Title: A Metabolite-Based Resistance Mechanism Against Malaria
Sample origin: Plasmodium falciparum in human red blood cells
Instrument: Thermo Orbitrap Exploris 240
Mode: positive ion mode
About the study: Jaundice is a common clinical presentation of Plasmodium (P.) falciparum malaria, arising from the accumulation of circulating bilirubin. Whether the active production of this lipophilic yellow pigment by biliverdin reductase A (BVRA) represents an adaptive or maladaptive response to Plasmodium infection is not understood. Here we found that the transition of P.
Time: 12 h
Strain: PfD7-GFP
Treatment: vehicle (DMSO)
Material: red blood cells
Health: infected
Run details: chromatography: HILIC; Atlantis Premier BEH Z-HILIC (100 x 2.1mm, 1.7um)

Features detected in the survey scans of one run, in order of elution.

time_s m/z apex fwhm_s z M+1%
727 260.1964 7.1e4 8 - -
727 259.9968 6.2e4 9 - -
727 156.0825 5.9e4 8 - -
728 841.3329 2.2e5 8 - -
728 799.4215 8.6e4 20 - -
728 217.1042 8.4e4 70 - -
728 893.2922 8.3e4 6 - -
729 73.7910 1.4e5 4 - -
729 111.0550 1.0e5 14 - -
729 69.0446 8.1e4 314 - -
730 797.3157 1.3e5 12 - -
730 759.4016 7.5e4 20 - -
731 757.2003 9.8e4 6 - -
731 843.4429 7.5e4 32 - -
732 130.0860 4.0e5 8 1 9
732 890.9407 2.0e5 9 - -
732 84.0806 8.7e4 8 - -
732 574.0932 2.1e5 7 1 17
732 757.2502 1.6e5 14 - -
732 757.1500 1.3e5 6 - -
732 191.0658 1.3e5 7 - -
732 721.1910 9.2e4 11 - -
732 891.9972 9.0e4 12 - -
733 890.5869 3.5e5 4 - -
733 841.1657 2.2e5 20 - -
733 890.5278 1.5e5 9 - -
733 796.8414 1.2e5 3 - -
734 73.9021 1.0e5 9 - -
734 843.7209 8.4e4 28 - -
734 424.3624 6.1e4 148 - -
735 757.0994 1.2e5 12 2 52
735 757.3005 1.1e5 13 - -
735 891.1764 9.0e4 11 - -
735 301.1516 8.1e4 5 - -
736 156.0786 2.7e5 3 - -
736 383.1488 1.9e5 8 - -
736 841.5557 1.7e5 6 - -
736 256.1750 1.3e5 344 - -
736 878.2836 1.1e5 5 - -
736 796.8944 1.1e5 14 - -
736 172.0714 9.9e4 8 - -
736 799.3681 9.2e4 8 - -
736 757.4515 7.5e4 14 - -
737 796.9475 3.5e5 4 - -
737 797.0527 3.3e5 7 1 21
737 890.8814 3.0e5 9 - -
737 619.0178 2.9e5 25 3 105
737 375.1979 2.0e5 6 - -
737 890.4687 1.5e5 7 1 26
737 188.1277 1.4e5 7 - -
737 287.0802 8.8e4 53 - -
737 759.5510 8.8e4 16 - -
737 620.0210 8.6e4 9 - -
737 843.6084 7.6e4 8 - -
737 838.8861 7.5e4 7 - -
737 721.0331 7.4e4 13 1 52
737 692.5748 7.4e4 6 - -
737 891.1167 7.1e4 17 - -
737 779.6076 7.1e4 10 - -
737 893.1735 6.8e4 6 - -
737 843.8878 6.7e4 12 - -
737 799.1042 6.2e4 21 - -
738 239.1056 4.4e5 6 - -
738 73.9025 3.9e5 6 - -
738 335.0632 3.7e5 7 1 14
738 228.1953 3.1e5 7 - -
738 616.1753 2.4e5 26 - -
738 841.5001 2.2e5 7 - -
738 292.0575 2.2e5 7 - -
738 170.1172 2.1e5 7 - -
738 683.0882 1.8e5 7 2 48
738 657.3720 1.6e5 11 2 86
738 184.0730 1.3e5 6 - -
738 308.0905 1.3e5 7 - -
738 891.0582 1.2e5 7 - -
738 656.8813 1.1e5 10 - -
738 425.1957 1.0e5 9 - -
738 779.6992 1.0e5 4 - -
738 148.0601 9.2e4 6 - -
738 198.0886 8.4e4 7 - -
738 690.5707 7.7e4 7 - -
738 147.0761 7.5e4 7 - -
738 168.0685 6.7e4 9 - -
738 351.5346 6.4e4 7 - -
738 276.1952 6.3e4 6 - -
739 306.1290 4.0e5 6 1 11
739 797.2109 3.3e5 7 - -
739 702.0710 2.1e5 13 1 19
739 841.0541 1.8e5 5 - -
739 136.0615 1.4e5 42 - -
739 757.4010 1.3e5 7 - -
739 151.0961 1.2e5 223 - -
739 263.0521 1.1e5 16 - -
739 247.0933 1.1e5 7 - -
739 857.3673 1.0e5 7 - -
739 542.0672 8.3e4 8 - -
739 763.0318 7.6e4 9 1 59
739 779.7902 6.9e4 6 - -
740 124.0583 5.1e5 15 - -
740 890.8227 2.8e5 16 - -
